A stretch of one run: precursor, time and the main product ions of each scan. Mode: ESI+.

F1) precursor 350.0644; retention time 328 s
{"ms2": [[350.0663,100],[322.0350,96],[304.0246,20],[307.0242,3],[340.0457,1]]}

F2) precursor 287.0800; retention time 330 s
{"ms2": [[177.0676,100],[242.1387,64],[269.1495,37],[114.0913,30],[269.1859,18],[224.1283,4],[198.1490,3],[255.1705,3],[224.9656,2],[252.7775,2],[169.9249,2],[65.9493,2],[201.2371,2],[222.9648,2],[172.9272,2],[214.8938,2],[92.0842,2],[197.0752,2]]}

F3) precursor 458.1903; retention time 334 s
{"ms2": [[413.1343,100],[439.8829,20],[440.8795,18],[440.3120,9],[412.9487,6],[439.9416,5],[440.2751,5],[395.1242,5],[412.8959,4],[368.0760,2],[422.3018,2],[355.2234,2],[439.3257,2],[337.2133,1],[440.1228,1],[354.2383,1],[323.1948,1],[422.2639,1]]}

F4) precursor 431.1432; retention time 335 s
{"ms2": [[387.0907,100],[352.8658,62],[386.8981,61],[370.8766,58],[406.8359,41],[388.8249,40],[413.8869,30],[413.9450,25],[351.8694,20],[369.8800,19],[388.8870,17],[386.0872,13],[414.8795,8],[405.8389,7],[333.9775,6],[387.8904,5],[387.8295,5],[168.9875,5]]}

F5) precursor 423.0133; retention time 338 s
{"ms2": [[404.8471,100],[171.0492,26],[324.8806,14],[173.0473,13],[298.0304,3],[405.8412,3],[404.9756,3],[394.8943,3],[169.0294,2],[378.3624,2],[146.9812,2]]}

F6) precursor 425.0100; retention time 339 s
{"ms2": [[406.8352,100],[344.9381,83],[326.9274,73],[406.8939,59],[173.0472,52],[171.0493,36],[379.9743,15],[345.9335,6],[359.9268,5],[406.2816,5],[303.6914,5],[120.8666,5],[115.9299,5],[175.9155,4],[312.2666,4],[407.8314,4],[266.7129,4],[333.3427,4]]}

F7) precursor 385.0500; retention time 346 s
{"ms2": [[368.0766,100],[367.8846,44],[128.0441,37],[132.8834,34],[233.1103,33],[320.0157,33],[303.1931,33],[122.1595,33],[163.1217,31],[179.9640,30],[167.1662,30],[323.0121,29]]}

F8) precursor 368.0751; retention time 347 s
{"ms2": [[350.0662,100],[351.0695,87],[350.8769,12],[324.8800,2],[322.0348,2],[323.0380,2]]}

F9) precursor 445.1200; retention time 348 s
{"ms2": [[346.9855,100],[399.9762,87],[400.0663,75],[417.9844,38],[399.9038,37],[427.8574,32],[347.0555,31],[426.8443,28],[427.0203,20],[429.0886,11],[385.9018,10],[381.9357,8],[400.0975,7],[428.0394,7],[426.9747,6],[427.1185,6],[426.8829,5],[405.9529,5]]}

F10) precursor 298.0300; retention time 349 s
{"ms2": [[218.9891,100],[279.8967,39],[280.8731,27],[253.1638,12],[269.8790,10],[140.0706,9],[252.8492,8],[93.0582,8],[94.9912,8],[255.0043,7],[206.9802,7],[282.9927,7],[114.9833,7],[280.0888,6],[278.1057,6],[114.9128,6]]}

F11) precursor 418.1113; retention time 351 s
{"ms2": [[399.9743,100],[372.9815,68],[368.0766,56],[400.0663,50],[372.9265,38],[384.0719,20],[374.8842,20],[320.0615,13],[175.0627,11],[356.0752,10],[339.0740,9],[385.0812,9],[338.0650,8],[293.0145,8],[340.0788,8],[382.0558,8],[373.8893,8],[399.4679,7]]}

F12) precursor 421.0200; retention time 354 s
{"ms2": [[171.0491,100],[402.8573,36],[393.9005,21],[411.9106,17],[376.8734,16],[411.1142,12],[134.0021,11],[108.1185,11],[307.0918,11],[163.2074,11],[109.9263,11],[381.3234,10],[375.1897,10],[235.2766,10],[346.1170,10],[118.8387,10],[417.0118,10],[401.0090,10]]}

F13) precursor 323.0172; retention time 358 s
{"ms2": [[304.0242,100],[323.0188,58],[305.0277,12],[295.0238,3],[251.0340,2],[278.8945,1]]}

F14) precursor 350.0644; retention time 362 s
{"ms2": [[322.0349,100],[350.0662,72],[304.0244,14],[307.0240,2],[340.0456,2]]}

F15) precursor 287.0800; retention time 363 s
{"ms2": [[177.0676,100],[242.1387,31],[269.1495,19],[114.0913,13],[270.1344,5],[269.1853,4],[166.1827,3],[82.9651,2],[174.0655,2],[91.8815,2],[199.8223,2],[158.9144,2],[67.9887,2],[66.0881,2],[193.1691,2]]}

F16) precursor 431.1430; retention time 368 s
{"ms2": [[387.0908,100],[386.8983,18],[386.0873,12],[352.8658,7],[413.9450,7],[370.8767,7],[413.8869,5],[406.8356,5],[388.8242,4],[369.8798,3],[351.8691,2],[333.9777,2],[388.8875,2],[414.0792,1],[414.0639,1]]}

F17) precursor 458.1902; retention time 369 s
{"ms2": [[413.1345,100],[440.8795,35],[439.8833,26],[439.9410,14],[412.9486,12],[412.8951,11],[440.3110,6],[440.2750,5],[395.1231,4],[413.0985,3],[430.9030,2],[312.9041,2],[447.8687,2],[368.0755,2],[409.6780,2],[440.1206,2],[355.2238,2],[214.9875,2]]}

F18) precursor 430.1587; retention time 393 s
{"ms2": [[385.1029,100],[368.0765,12],[386.8353,11],[404.8460,7],[384.9209,4],[320.9174,4],[385.8472,3],[386.2656,3],[318.9229,3],[350.8762,2],[314.1208,2],[413.0792,2],[411.9534,2],[203.8537,2],[411.9303,2],[418.8940,2],[417.4483,2],[367.0907,2]]}

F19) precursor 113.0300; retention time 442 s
{"ms2": [[77.9988,100],[90.9983,61],[57.0207,58],[101.0016,45],[89.0213,43],[65.9248,42],[82.8668,40],[82.9958,40],[96.1331,39],[67.0485,37],[78.0833,36],[73.8992,35],[84.0469,33],[53.9995,33]]}

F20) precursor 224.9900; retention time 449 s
{"ms2": [[206.9747,100],[120.0237,16],[181.9636,4],[194.9380,4],[147.0442,3],[105.0335,2],[138.0342,2],[181.9857,2],[163.9531,1],[181.9782,1],[181.9068,1],[207.0449,1],[207.0500,1],[207.9641,1]]}

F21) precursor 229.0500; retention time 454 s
{"ms2": [[120.0237,100],[211.0408,48],[229.0514,40],[184.9792,28],[210.9455,26],[186.0538,18],[210.9332,14],[210.8873,11],[202.9897,10],[151.0393,10],[156.9697,9],[138.0342,9],[210.1680,8],[219.9220,8],[210.9676,8],[211.0296,6],[220.8826,5],[119.9512,5]]}

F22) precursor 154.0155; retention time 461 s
{"ms2": [[111.9993,100],[121.0046,64],[120.0237,23],[130.0099,8],[135.9007,2],[138.0343,2],[137.0709,2],[85.0397,1],[113.9637,1],[119.9507,1],[110.9682,1]]}

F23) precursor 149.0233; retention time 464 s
{"ms2": [[120.0237,100],[121.0397,19],[121.0075,16],[138.0343,8],[130.9665,8],[121.0285,7],[106.0287,7],[139.9951,6],[119.9508,6],[121.1011,5],[131.0488,4],[133.0134,4],[131.0241,3],[107.0853,3],[111.9990,3],[132.9944,3],[104.9761,2],[93.0699,2]]}

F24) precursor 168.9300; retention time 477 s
{"ms2": [[120.0237,100],[123.9481,50],[150.9147,20],[127.0083,20],[141.0660,13],[139.9429,12],[158.9633,12],[140.9530,12],[150.9597,11],[145.0191,10],[125.9739,9],[119.9510,8],[124.9513,7],[150.9077,6],[138.0341,6],[102.9969,5],[140.9744,5],[127.9920,4]]}

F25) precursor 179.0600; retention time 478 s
{"ms2": [[162.0299,100],[136.0506,90],[120.0236,10],[151.9668,9],[119.0240,4],[138.9590,4],[139.9429,3],[161.0960,2],[151.0613,2],[135.9718,1],[119.9508,1],[156.9692,1]]}

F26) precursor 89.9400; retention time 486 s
{"ms2": [[77.9987,100],[82.9965,61],[87.0040,41],[68.9934,13],[78.9984,4],[79.9152,4],[56.0824,3]]}

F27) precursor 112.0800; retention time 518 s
{"ms2": [[94.0653,100],[68.9525,66],[88.0825,65],[77.0511,60],[84.9192,56],[88.0770,55],[109.8899,52]]}

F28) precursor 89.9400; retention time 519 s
{"ms2": [[77.9987,100],[82.9965,69],[87.0040,46],[68.9934,18],[82.9290,4],[58.9819,3],[63.8826,3]]}

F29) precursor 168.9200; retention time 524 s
{"ms2": [[120.0236,100],[141.0659,93],[125.9736,16],[123.9482,13],[150.9144,13],[152.0343,9],[124.0393,9],[158.9633,9],[140.9527,8],[140.9745,8],[105.9350,5],[127.0389,5],[127.0083,4],[124.9488,4],[151.0750,4],[139.9436,4],[69.0474,3],[66.9894,3]]}

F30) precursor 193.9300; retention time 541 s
{"ms2": [[176.0455,100],[166.0611,80],[150.0662,14],[193.9300,8],[175.9194,7],[165.0772,4],[177.0487,4],[167.0645,2],[120.0237,2],[180.9097,1],[170.9139,1],[150.0301,1]]}

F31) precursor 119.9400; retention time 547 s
{"ms2": [[106.0186,100],[79.0609,94],[97.0623,87]]}

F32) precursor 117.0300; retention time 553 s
{"ms2": [[76.0393,100],[73.1008,38],[101.0722,38],[79.9758,37],[84.8660,36],[79.8792,34],[75.0454,33]]}

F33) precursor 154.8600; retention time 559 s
{"ms2": [[120.0237,100],[138.0548,35],[127.0755,31],[111.0440,26],[113.9638,22],[96.9609,21],[137.0600,14],[111.9687,11],[137.0961,11],[109.0649,11],[111.0134,10],[135.9011,9],[92.9665,9],[119.9511,9],[83.0491,8],[126.0554,8],[136.8511,7],[105.9349,7]]}

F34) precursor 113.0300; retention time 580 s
{"ms2": [[95.0491,100],[72.9370,69],[105.9347,60],[109.0042,48],[107.9561,42],[61.0432,33]]}

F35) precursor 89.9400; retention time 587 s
{"ms2": [[77.9986,100],[82.9965,61],[87.0040,47],[68.9936,15],[79.8722,6],[50.9450,5],[68.9135,4]]}

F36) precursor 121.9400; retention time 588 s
{"ms2": [[120.0236,100],[104.0087,30],[105.9346,11],[119.9507,10],[73.0857,5],[64.9297,4]]}

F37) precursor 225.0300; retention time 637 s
{"ms2": [[98.0964,100],[208.1332,45],[196.1333,32],[194.9378,24],[147.0441,23],[105.0334,21],[184.9645,18],[120.0236,15],[194.9600,13],[207.1492,13],[198.1487,11],[208.9757,7],[206.9282,6],[98.9841,5],[167.9172,5],[198.9799,4],[166.9458,4],[183.9219,4]]}

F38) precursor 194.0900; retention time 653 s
{"ms2": [[151.0503,100],[194.0925,54],[175.9195,22],[177.0660,12],[166.0975,7],[163.9673,6],[184.9645,4],[170.9140,4],[176.0455,4],[177.0486,4],[180.9098,3],[120.0237,3],[166.0611,3],[175.9673,2],[139.0504,2],[152.9627,2],[150.9725,2],[150.0661,2]]}

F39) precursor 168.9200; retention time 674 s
{"ms2": [[125.9736,100],[136.0631,79],[120.0236,53],[150.9142,31],[151.0754,26],[142.0082,21],[141.0662,18],[123.9480,18],[150.9583,15],[135.0555,13],[139.9525,12],[127.0384,12],[141.0242,11],[160.0188,10],[152.0582,10],[126.9769,10],[140.9526,9],[151.0387,9]]}

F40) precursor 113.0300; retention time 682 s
{"ms2": [[95.0489,100],[84.9092,93],[86.8810,82],[89.0001,81],[65.9616,72]]}

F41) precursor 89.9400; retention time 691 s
{"ms2": [[77.9987,100],[82.9964,69],[87.0039,45],[68.9934,18],[85.0524,7],[75.8964,6],[52.0654,6],[73.0740,5],[74.0581,5],[71.0284,5]]}

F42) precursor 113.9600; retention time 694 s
{"ms2": [[87.0552,100],[96.0809,71],[72.9372,59],[86.0598,50],[84.0423,48],[91.9555,46],[92.9516,43],[58.0637,41],[109.1393,37],[93.0927,37],[64.0635,36],[54.9819,33]]}

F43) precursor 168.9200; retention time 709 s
{"ms2": [[136.0632,100],[125.9737,86],[120.0237,70],[112.0757,23],[150.9144,22],[100.0757,20],[127.0392,15],[152.0581,15],[151.0757,15],[141.0661,13],[139.1122,10],[105.9348,10],[151.8957,7],[127.0750,6],[119.9506,6],[130.0842,5],[157.1364,5],[76.0448,5]]}

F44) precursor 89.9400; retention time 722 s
{"ms2": [[77.9987,100],[82.9965,53],[87.0040,51],[68.9934,12],[80.1012,5],[72.0444,4],[52.0071,4],[54.9272,3]]}

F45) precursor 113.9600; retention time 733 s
{"ms2": [[105.9349,100],[72.9371,90],[87.0552,53],[87.8802,48],[89.1111,44],[64.0069,43],[53.9859,42],[99.9882,41],[63.8859,38],[86.1198,37]]}

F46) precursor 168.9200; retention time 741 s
{"ms2": [[136.0632,100],[125.9737,46],[120.0236,43],[152.0581,18],[135.0554,12],[150.9145,11],[151.0499,8],[141.0659,6],[123.9450,6],[127.0388,6],[119.9509,5],[151.0752,5],[151.8957,5],[151.1116,5],[129.0535,4],[123.0809,4],[149.9058,3],[87.0725,3]]}

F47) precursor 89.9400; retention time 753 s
{"ms2": [[77.9987,100],[87.0040,54],[82.9965,39],[68.9933,9],[85.0171,5],[59.0564,5],[56.9412,4]]}

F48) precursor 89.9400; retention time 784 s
{"ms2": [[77.9986,100],[82.9964,61],[87.0039,37],[68.9933,12],[85.8891,5],[67.8983,4],[72.9661,4],[72.0371,4],[82.0057,4],[75.9492,3]]}

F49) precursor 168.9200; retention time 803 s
{"ms2": [[136.0633,100],[125.9737,38],[120.0237,25],[152.0582,14],[150.9147,11],[151.0753,7],[135.0555,5],[127.0392,5],[123.0804,5],[150.9083,4],[123.9484,4],[151.0501,3],[119.9507,3],[127.0754,3],[109.0647,3],[141.0663,3],[126.9082,3],[111.9724,2]]}

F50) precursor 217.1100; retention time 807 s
{"ms2": [[155.0704,100],[199.0966,47],[173.0809,45],[111.0441,5],[120.0236,4],[111.0805,4],[175.8795,3],[198.9303,2],[83.0856,2],[199.0182,2],[173.9308,1],[191.9412,1],[129.0547,1],[172.9226,1]]}

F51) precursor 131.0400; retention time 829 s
{"ms2": [[112.9559,100],[120.0237,16],[89.9398,3],[98.0476,3],[123.9450,2],[105.9350,2],[85.9057,2],[59.9424,1],[61.9281,1],[86.0712,1]]}

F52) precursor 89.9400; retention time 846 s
{"ms2": [[77.9986,100],[82.9965,63],[87.0040,48],[68.9935,14],[60.0178,6],[58.9584,5],[77.0208,5]]}

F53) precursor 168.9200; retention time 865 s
{"ms2": [[136.0632,100],[125.9736,78],[120.0236,53],[152.0577,21],[150.9145,20],[127.0384,11],[151.0756,10],[151.8961,9],[140.9525,8],[151.0496,8],[141.0657,7],[135.0555,7],[105.9349,6],[119.9511,6],[91.9554,6],[109.0637,5],[163.1057,5],[155.9166,5]]}

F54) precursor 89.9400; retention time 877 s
{"ms2": [[77.9986,100],[82.9964,58],[87.0039,45],[68.9933,17],[83.0195,5],[70.0785,5],[72.0308,4],[52.8955,4],[67.0737,4],[62.9456,4]]}

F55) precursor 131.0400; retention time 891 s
{"ms2": [[112.9557,100],[120.0234,12],[89.9396,4],[85.0390,2],[79.8716,1],[126.9559,1],[114.8446,1]]}

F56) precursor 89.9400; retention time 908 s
{"ms2": [[77.9987,100],[82.9965,76],[87.0041,49],[68.9935,20],[60.0523,7],[57.9012,5],[75.9478,5],[81.0767,5],[64.0770,5],[67.0738,5],[56.9656,5],[61.0092,4],[51.0008,4]]}

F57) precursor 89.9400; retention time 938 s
{"ms2": [[77.9987,100],[82.9965,58],[87.0040,45],[68.9934,10],[53.0525,4],[62.0597,4],[80.9138,4],[75.9244,3],[67.9637,3],[71.8904,3]]}

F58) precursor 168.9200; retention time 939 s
{"ms2": [[125.9737,100],[136.0632,99],[120.0237,68],[157.0459,42],[148.0406,20],[150.9150,18],[151.0755,17],[127.0392,15],[152.0581,13],[109.0652,10],[123.0807,9],[166.0514,9],[151.8959,9],[113.9630,9],[144.8153,8],[152.0940,8],[140.9530,8],[115.9512,8]]}

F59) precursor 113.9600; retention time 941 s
{"ms2": [[96.0806,100],[87.0552,81],[66.9353,72],[63.0886,63],[58.9036,54],[82.0687,53],[82.9712,49],[81.9767,48],[54.8997,43],[63.9280,39]]}

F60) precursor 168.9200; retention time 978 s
{"ms2": [[136.0633,100],[125.9738,85],[120.0237,59],[157.0462,38],[148.0410,27],[150.9147,21],[151.0757,14],[152.0579,13],[127.0392,13],[123.0808,9],[112.0758,8],[141.8521,8],[140.9537,7],[64.0355,7],[126.9323,7],[162.8851,7],[153.8083,6],[97.9786,6]]}

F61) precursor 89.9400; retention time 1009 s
{"ms2": [[77.9987,100],[82.9965,63],[87.0040,43],[68.9934,15],[79.0697,5],[71.0558,5],[71.0688,5]]}

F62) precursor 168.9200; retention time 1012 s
{"ms2": [[125.9736,100],[136.0632,80],[120.0236,51],[150.9143,24],[127.0391,15],[158.9635,10],[151.0751,9],[152.0578,9],[123.9483,7],[157.0459,6],[105.9349,5],[119.9503,5],[141.0662,5],[119.0478,5],[72.9706,5],[57.0483,5],[123.0812,5],[150.0558,5]]}

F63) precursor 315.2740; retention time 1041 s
{"ms2": [[241.0033,100],[120.0236,96],[240.9668,41],[252.8280,28],[227.1753,28],[270.8385,22],[217.0145,15],[287.8326,14],[217.0505,11],[227.0369,6],[138.0340,5],[233.1271,5],[297.9642,4],[239.9948,4],[288.8491,3],[229.0535,3],[298.9080,2],[236.0020,2]]}

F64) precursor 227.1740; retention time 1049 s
{"ms2": [[210.1681,100],[120.0235,23],[100.1118,3],[118.1419,2],[159.8079,2],[138.0339,2],[94.9713,2],[151.0234,2],[180.7951,2],[140.1368,1],[120.8816,1],[128.8915,1],[52.0211,1],[57.9772,1],[62.9933,1]]}

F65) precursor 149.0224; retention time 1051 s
{"ms2": [[131.0394,100],[120.0235,91],[121.0283,35],[121.0075,29],[131.0491,13],[130.9666,7],[131.0190,6],[107.0857,6],[131.0756,6],[89.9255,5],[69.0745,5],[117.0064,5],[62.0420,5],[128.8417,4],[118.9659,4],[144.8152,4],[146.1378,4],[69.9534,4]]}

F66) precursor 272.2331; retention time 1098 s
{"ms2": [[255.1704,100],[120.0237,55],[193.9301,29],[253.8966,17],[226.9273,16],[190.9411,10],[248.8911,7],[254.1374,7],[254.1505,7],[173.1254,6],[64.0608,6],[66.0321,6],[82.0731,6],[259.0524,6],[81.0211,5],[148.1852,5],[197.9546,5],[74.0245,5]]}

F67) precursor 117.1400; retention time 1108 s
{"ms2": [[100.1121,100],[101.5564,20],[76.0392,12],[98.5584,7],[71.1148,6],[57.1377,6],[91.5085,6],[84.3997,5],[104.1936,5],[54.5515,5],[62.7417,5],[84.8148,5],[104.6215,5],[92.7917,5],[56.4977,5],[52.7404,5],[61.3582,5]]}

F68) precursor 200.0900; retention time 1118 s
{"ms2": [[108.0444,100],[171.0917,27],[172.0996,27],[184.0758,9],[120.0237,9],[145.9836,2],[66.0374,2],[136.1584,2],[158.9050,2],[181.0834,2],[184.1944,2],[79.9974,2],[160.8941,2],[87.0047,2],[79.9369,2],[58.0578,2],[109.1305,2],[84.9896,2]]}

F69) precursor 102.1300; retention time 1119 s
{"ms2": [[93.0573,100],[78.2492,6],[61.7833,6],[79.3777,6],[53.5967,6],[87.5728,6],[87.4980,6],[50.0602,5],[73.1847,5],[52.3069,5],[56.9392,5],[51.1407,5],[60.7856,5]]}

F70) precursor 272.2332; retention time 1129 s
{"ms2": [[226.9278,100],[255.1705,70],[120.0237,37],[244.9376,17],[254.9306,16],[255.2069,9],[128.1435,8],[224.1364,6],[172.9604,5],[254.1437,5],[77.9475,5],[67.0670,5],[253.8883,5],[192.7790,5],[253.8931,5],[166.1147,5],[66.9190,5],[115.9185,5]]}

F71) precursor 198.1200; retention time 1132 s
{"ms2": [[169.9301,100],[170.1541,58],[195.9456,33],[170.9142,23],[180.1386,21],[120.0237,18],[181.9175,16],[193.9302,16],[153.9114,16],[152.1434,16],[181.0973,15],[171.9219,15],[116.1070,12],[185.9012,12],[180.9346,10],[180.1501,8],[177.9354,7],[169.9064,5]]}

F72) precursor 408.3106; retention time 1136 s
{"ms2": [[390.9112,100],[363.2534,39],[120.0236,37],[389.8060,36],[362.8901,9],[347.8164,7],[380.8929,7],[240.2373,6],[331.7153,6],[157.1389,6],[117.9049,6],[298.9752,6],[103.9047,6],[297.2797,6]]}

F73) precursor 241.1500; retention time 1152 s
{"ms2": [[223.1442,100],[224.1283,48],[222.9596,24],[114.0914,14],[222.9929,13],[205.1337,11],[120.0238,9],[223.9770,9],[143.1178,8],[194.9636,6],[223.9408,6],[207.9360,5],[113.1073,5],[213.1598,4],[100.1121,3],[128.0705,3],[96.0807,3],[195.9720,3]]}

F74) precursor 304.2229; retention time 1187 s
{"ms2": [[276.0293,100],[232.0393,80],[220.0394,66],[204.0445,55],[120.0237,46],[248.0346,30],[262.8572,26],[286.8948,22],[233.0427,17],[285.8752,17],[258.8625,15],[222.0123,13],[221.0433,11],[287.0306,11],[280.8683,11],[277.0324,10],[176.0059,8],[184.9560,8]]}

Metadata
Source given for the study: environmental samples
Mass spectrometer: LTQ Orbitrap Velos Pro
Time: day 7
Setting: Alex Branch stream
Microcosm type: abiotic
Health: hydraulic fracturing impacted
Material: stream water
Treatment: DBNPA biocide
Data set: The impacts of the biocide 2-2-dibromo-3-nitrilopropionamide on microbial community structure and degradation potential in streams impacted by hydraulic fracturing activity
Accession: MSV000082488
